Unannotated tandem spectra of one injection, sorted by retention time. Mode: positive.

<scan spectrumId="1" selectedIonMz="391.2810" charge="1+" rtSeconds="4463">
<mass_to_charge>113.0700 148.9356 166.9312 261.0247 279.0932 373.3172 374.2804</mass_to_charge>
<intensity>3291 9136 1865 2085 10000 1072 417</intensity>
</scan>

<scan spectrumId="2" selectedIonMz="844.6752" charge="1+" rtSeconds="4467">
<mass_to_charge>183.9991 185.0103 523.5215 547.5802 599.5376 826.8221 827.7657</mass_to_charge>
<intensity>10000 467 643 414 555 1600 1552</intensity>
</scan>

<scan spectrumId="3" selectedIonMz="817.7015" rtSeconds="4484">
<mass_to_charge>184.0226 185.0420 185.9935 799.6975 800.6681</mass_to_charge>
<intensity>10000 1469 350 2991 711</intensity>
</scan>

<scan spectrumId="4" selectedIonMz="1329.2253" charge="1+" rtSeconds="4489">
<mass_to_charge>317.3664 318.2752 351.2870 424.4884 430.1766 601.6910 686.1172 695.8088 826.0173 886.9679 899.8833 901.8813 1009.0087 1092.0470 1108.3684 1169.4884 1202.3125 1232.4884 1254.9775 1270.4744 1285.5096 1288.6573 1294.2709 1295.2506 1301.4845 1302.8210 1312.2882 1313.3425</mass_to_charge>
<intensity>1789 1492 1072 1885 1233 1539 1062 1843 1800 2010 3469 4373 1539 2379 2213 2874 2871 2160 2039 1173 6180 1484 1617 1955 2129 1149 10000 6645</intensity>
</scan>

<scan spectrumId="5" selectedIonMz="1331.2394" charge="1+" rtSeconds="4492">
<mass_to_charge>317.3397 339.3360 478.6682 497.3514 545.6683 569.6450 597.7545 613.9804 664.6510 666.6858 681.6840 685.8011 708.0338 735.7316 764.7644 817.7894 824.7701 886.9379 966.9536 1022.9276 1091.1802 1105.2838 1159.2952 1184.2280 1191.2844 1192.9844 1314.2570 1315.3569</mass_to_charge>
<intensity>348 603 424 334 529 461 457 444 513 341 359 419 356 893 483 371 390 616 436 919 601 609 503 461 380 382 720 10000</intensity>
</scan>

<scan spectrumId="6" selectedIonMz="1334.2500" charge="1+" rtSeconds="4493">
<mass_to_charge>354.3987 387.3482 436.3759 461.6608 488.4725 511.5425 532.4825 545.7064 613.5895 617.6866 620.8333 714.7555 777.9197 782.7943 844.8873 970.1284 1003.1420 1011.0287 1031.0516 1161.2159 1180.3615 1235.1057 1288.0774 1298.2390 1299.7061 1315.5432 1316.4764 1317.3641</mass_to_charge>
<intensity>541 481 598 767 552 669 753 621 693 558 545 718 711 710 585 511 874 1139 1078 496 488 495 615 820 1021 940 4438 10000</intensity>
</scan>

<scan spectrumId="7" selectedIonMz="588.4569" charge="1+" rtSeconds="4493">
<mass_to_charge>142.0779 156.1451 162.2014 209.1963 266.1663 319.2225 325.0921 353.2893 366.1737 383.2057 416.1308 420.1967 443.4247 447.2931 453.2887 457.3105 458.3718 528.2623 529.1043 530.5017 543.9916 552.4534 553.4503 554.5403 569.5363 570.5059 571.5400 579.5738</mass_to_charge>
<intensity>6685 1473 488 471 480 557 576 516 656 482 547 668 576 1952 941 1142 580 741 462 1238 757 1793 2161 726 634 10000 5527 2489</intensity>
</scan>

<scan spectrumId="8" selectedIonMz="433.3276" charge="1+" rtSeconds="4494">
<mass_to_charge>99.0591 127.0398 141.0465 148.9704 208.9947 210.9744 239.2474 275.0547 289.0912 293.0807 307.1851 319.0755 320.8393 321.9086 322.9089 375.4124 415.2391 416.3335</mass_to_charge>
<intensity>1676 5742 7202 1138 828 500 489 10000 8320 2324 2031 1284 6548 392 4729 307 3047 1387</intensity>
</scan>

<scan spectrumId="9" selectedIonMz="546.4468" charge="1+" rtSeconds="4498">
<mass_to_charge>142.1464 156.1006 163.1418 262.2269 328.3142 375.2964 382.8804 447.2518 458.6839 469.3356 471.2260 486.1178 487.3160 488.4085 510.4637 511.3783 528.3186 529.4026 535.1086</mass_to_charge>
<intensity>592 1565 316 369 309 393 318 10000 641 538 327 530 323 1021 818 786 6445 6304 338</intensity>
</scan>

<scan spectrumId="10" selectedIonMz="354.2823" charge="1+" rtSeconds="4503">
<mass_to_charge>103.0342 175.0504 267.0497 336.1206 337.1779</mass_to_charge>
<intensity>10000 6650 307 632 3188</intensity>
</scan>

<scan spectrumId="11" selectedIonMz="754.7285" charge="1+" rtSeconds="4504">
<mass_to_charge>184.1091 363.4007 364.3662 365.2169 366.2927 390.3928 391.4707 392.3312 393.3464 394.3024 481.5728 495.4576 509.5663 523.5414 571.5118 613.6295 656.6147 665.5569 666.4153 679.6871 695.5083 696.4822 697.4661 718.7087 722.4893 735.5936 736.6442 737.6761</mass_to_charge>
<intensity>1783 655 2747 1515 765 1036 556 815 1406 822 555 420 956 615 674 10000 389 425 399 858 5107 1968 602 548 374 447 5137 2842</intensity>
</scan>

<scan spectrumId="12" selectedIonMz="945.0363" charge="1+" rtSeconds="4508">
<mass_to_charge>253.2486 269.1775 313.2553 426.8439 599.5985 623.5793 625.5393 647.5947 649.5023 671.4710 702.5812 782.5497 783.6212 789.5450 845.7939 860.9686 870.7040 884.9329 885.7067 886.9773 898.9199 902.7642 908.8016 909.8948 915.2919 926.9067 927.8446 945.0295</mass_to_charge>
<intensity>518 1011 779 438 10000 2456 1200 1293 669 626 764 538 552 679 596 443 756 1046 2871 1460 419 540 634 426 461 3733 9810 7207</intensity>
</scan>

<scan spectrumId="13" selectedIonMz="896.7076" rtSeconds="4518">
<mass_to_charge>183.9872 293.1917 311.1964 313.2764 549.5591 551.5259 575.4827 577.6158 597.4623 599.5121 601.5621 623.5205 625.5739 861.7091 878.9586 879.7780</mass_to_charge>
<intensity>2327 564 771 664 674 10000 2827 1429 972 2482 808 3840 616 763 711 9766</intensity>
</scan>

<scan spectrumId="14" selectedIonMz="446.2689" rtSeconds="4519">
<mass_to_charge>139.1280 142.1072 308.2065 329.2056 386.4508 388.2348 404.4137 410.2957 411.3195 428.2459 429.2104 430.1082 431.1718</mass_to_charge>
<intensity>316 407 471 651 496 627 641 829 341 3027 2712 10000 308</intensity>
</scan>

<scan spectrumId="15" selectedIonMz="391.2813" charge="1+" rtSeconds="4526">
<mass_to_charge>113.1039 148.9493 166.9398 260.9867 279.0977 331.1220 373.3183 374.2727</mass_to_charge>
<intensity>3342 10000 2054 2489 9355 377 1226 520</intensity>
</scan>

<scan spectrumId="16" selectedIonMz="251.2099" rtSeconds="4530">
<mass_to_charge>123.1118 124.0495 139.1734 140.0833 152.1048 154.0992 163.2089 175.0586 177.2257 178.1486 179.1668 180.1569 191.1406 192.1168 193.1971 194.0941 195.1061 209.0662 210.1035 215.1948 217.1978 223.2820 233.1617 234.1132</mass_to_charge>
<intensity>551 800 1597 682 734 10000 330 377 358 443 2292 1015 4038 1548 1835 2817 1020 1040 301 389 602 305 3250 2859</intensity>
</scan>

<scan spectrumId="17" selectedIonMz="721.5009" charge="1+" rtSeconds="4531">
<mass_to_charge>184.0334 185.0835 367.2662 395.3065 419.3134 439.3681 465.4659 478.3662 479.4350 482.0680 483.5302 497.4594 511.3736 537.5433 552.5624 575.5873 580.4537 597.6713 623.4736 631.1993 645.9352 647.5325 661.6367 664.3601 673.6093 703.0096 703.6138 704.4857</mass_to_charge>
<intensity>10000 1630 490 745 424 516 1103 627 1866 428 761 804 839 1583 908 553 1757 2433 449 465 659 487 2471 461 424 934 6416 1427</intensity>
</scan>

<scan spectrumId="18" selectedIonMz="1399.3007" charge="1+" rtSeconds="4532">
<mass_to_charge>367.2699 402.3074 407.3242 420.9332 461.3502 545.5409 574.5730 597.6407 614.4987 627.4666 679.4356 713.6042 750.8049 755.8202 892.9703 954.8562 1010.8572 1023.3018 1148.2360 1161.1469 1171.9883 1173.1898 1191.2487 1233.1329 1245.2515 1301.2645 1383.0786 1383.8234</mass_to_charge>
<intensity>643 448 667 562 398 407 504 598 518 784 398 496 1182 503 963 482 399 404 472 522 572 607 728 559 400 1079 10000 749</intensity>
</scan>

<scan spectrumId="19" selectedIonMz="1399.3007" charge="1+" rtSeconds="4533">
<mass_to_charge>301.2220 341.4114 353.4256 395.3425 491.6661 531.5917 549.6598 667.6665 679.7497 685.8151 733.5398 753.9569 755.7815 817.7953 874.0190 885.8287 904.7794 954.0929 959.9504 1065.6427 1097.9795 1143.7073 1146.7688 1176.2899 1226.1686 1300.4268 1381.3677 1382.3561</mass_to_charge>
<intensity>461 683 710 459 545 714 543 632 461 580 785 425 950 507 648 2126 480 723 656 682 799 434 486 459 698 534 2625 10000</intensity>
</scan>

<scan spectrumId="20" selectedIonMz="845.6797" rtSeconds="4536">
<mass_to_charge>184.0036 184.9634 524.5492 548.5342 704.6354 827.6823 828.7750</mass_to_charge>
<intensity>10000 1526 380 342 403 2130 1317</intensity>
</scan>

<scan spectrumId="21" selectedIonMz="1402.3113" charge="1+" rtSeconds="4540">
<mass_to_charge>314.2607 325.1850 531.6351 533.6182 544.5352 696.8434 723.6948 733.7247 767.5804 816.9917 838.5001 987.0035 997.8923 1146.6892 1147.8907 1161.3309 1192.1083 1281.4294 1340.4467 1342.3495 1343.4056 1344.1021 1351.7585 1360.4255 1366.0374 1372.4342 1384.2482 1385.3247</mass_to_charge>
<intensity>1640 1389 882 1218 2548 1086 1278 1260 1113 992 1033 848 1634 1396 1255 1333 1437 1397 1016 1713 1214 1938 2031 1270 1355 1290 8648 10000</intensity>
</scan>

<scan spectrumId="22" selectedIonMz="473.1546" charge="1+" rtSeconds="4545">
<mass_to_charge>103.0748 116.9673 195.0348 237.0816 361.1545 417.2168</mass_to_charge>
<intensity>585 1766 10000 3845 918 1632</intensity>
</scan>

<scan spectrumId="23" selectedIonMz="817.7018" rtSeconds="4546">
<mass_to_charge>183.9837 184.9610 185.9906 799.7618 800.6980</mass_to_charge>
<intensity>10000 1754 735 2466 654</intensity>
</scan>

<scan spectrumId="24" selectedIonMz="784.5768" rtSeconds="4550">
<mass_to_charge>184.0244 184.9951 643.6918 725.5553 726.5917 749.7084 766.0321 766.7544 767.5480</mass_to_charge>
<intensity>10000 914 517 1593 643 360 344 873 563</intensity>
</scan>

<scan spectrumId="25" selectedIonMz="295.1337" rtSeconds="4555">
<mass_to_charge>98.0958 109.1007 123.0798 124.1111 125.1140 133.9289 136.9648 137.0952 138.1267 139.1286 149.1303 153.1366 156.1365 165.1464 166.1488 167.0163 177.1275 221.1435 223.0481 235.1362 235.1776 237.2111 238.2174 238.2516 252.2321 277.1979 288.1639 295.1372</mass_to_charge>
<intensity>6453 6755 10000 5545 2869 2707 3101 4332 4830 7220 3910 5172 4332 6797 4103 2744 3565 2658 3117 3195 5404 3628 7001 3242 3099 8112 2809 8785</intensity>
</scan>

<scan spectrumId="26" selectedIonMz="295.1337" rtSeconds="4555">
<mass_to_charge>139.1505 154.0395 157.1676 165.1211 166.1042 177.0279 185.1092 194.2156 207.0306 211.2087 217.1859 220.1210 221.2260 222.1604 223.1304 235.1252 236.2190 237.0712 238.2196 239.1896 249.1630 251.3173 252.1969 253.1107 259.2013 267.2847 277.1763 278.1869</mass_to_charge>
<intensity>911 806 659 616 778 651 740 826 517 565 567 508 917 1897 2798 2612 842 5044 4062 808 812 843 2230 1170 804 682 10000 2389</intensity>
</scan>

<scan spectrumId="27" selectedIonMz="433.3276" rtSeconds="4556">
<mass_to_charge>98.9837 149.0224 208.9515 210.9485 320.9169 322.9129 433.3317</mass_to_charge>
<intensity>10000 3113 2400 3264 538 404 549</intensity>
</scan>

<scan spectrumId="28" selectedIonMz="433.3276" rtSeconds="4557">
<mass_to_charge>85.0721 99.1095 127.0885 141.0029 148.8995 208.9394 211.0207 239.1236 247.1587 275.0118 289.1220 293.1884 307.1331 318.9498 320.8387 321.8431 322.8813 324.1457 345.0303 373.1931 375.2311 377.1123 397.0046 398.3185 415.3340 416.3354</mass_to_charge>
<intensity>3206 1631 6035 6953 2194 666 850 983 315 10000 9883 3813 2449 1576 7280 621 6133 551 327 994 694 465 389 748 3306 1711</intensity>
</scan>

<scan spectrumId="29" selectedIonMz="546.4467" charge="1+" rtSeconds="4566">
<mass_to_charge>156.1765 411.3557 447.3432 486.4245 488.3715 490.3007 510.5473 511.4508 515.7413 528.3271 529.4323 530.4641</mass_to_charge>
<intensity>375 369 10000 858 734 352 302 475 316 5127 4177 366</intensity>
</scan>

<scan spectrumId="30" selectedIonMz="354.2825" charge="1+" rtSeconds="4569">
<mass_to_charge>103.0612 175.0376 267.0699 336.4116 337.2304</mass_to_charge>
<intensity>10000 6567 300 979 3032</intensity>
</scan>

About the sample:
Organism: Mus musculus
Material: lung
Method: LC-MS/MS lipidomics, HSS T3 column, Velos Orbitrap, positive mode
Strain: C57BL/6J
Title: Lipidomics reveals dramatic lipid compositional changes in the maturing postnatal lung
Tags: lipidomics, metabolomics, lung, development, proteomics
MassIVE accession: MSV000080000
